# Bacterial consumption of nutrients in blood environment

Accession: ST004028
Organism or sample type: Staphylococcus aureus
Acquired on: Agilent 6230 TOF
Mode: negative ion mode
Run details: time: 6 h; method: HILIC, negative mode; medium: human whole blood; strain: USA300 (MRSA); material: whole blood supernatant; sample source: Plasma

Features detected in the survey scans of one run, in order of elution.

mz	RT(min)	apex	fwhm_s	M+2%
270.906	0.61	8.5e3	21	-
224.822	0.61	8.0e3	21	-
400.938	0.61	7.4e3	8	-
251.077	0.61	7.0e3	7	-
211.941	0.63	2.4e4	8	-
213.957	0.63	7.9e3	5	-
323.156	0.63	7.7e3	8	-
215.022	0.63	7.3e3	5	-
133.921	0.65	2.0e4	10	-
238.891	0.65	8.9e3	5	-
723.533	0.71	3.3e4	15	18
403.942	0.71	7.1e3	9	-
455.054	0.73	3.3e4	11	-
468.056	0.73	1.5e4	5	-
1124.003	0.73	1.5e4	11	-
535.180	0.73	1.4e4	12	-
240.982	0.73	1.3e4	13	-
454.961	0.73	1.1e4	12	-
224.937	0.73	1.1e4	10	-
751.564	0.73	1.1e4	14	-
470.052	0.73	9.0e3	7	-
293.036	0.73	8.9e3	13	-
470.935	0.73	8.0e3	9	-
257.001	0.73	7.8e3	5	-
248.037	0.73	7.6e3	12	-
546.196	0.73	7.2e3	11	-
420.939	0.73	7.0e3	8	-
507.164	0.75	3.5e4	14	-
360.988	0.75	3.4e4	5	-
218.996	0.75	2.7e4	12	-
492.151	0.75	2.6e4	14	-
201.018	0.75	2.6e4	13	-
190.992	0.75	2.6e4	12	-
246.982	0.75	2.5e4	8	-
373.939	0.75	2.4e4	12	-
266.887	0.75	2.2e4	13	-
606.998	0.75	1.9e4	11	-
264.888	0.75	1.9e4	8	-
310.837	0.75	1.8e4	11	-
247.039	0.75	1.7e4	9	-
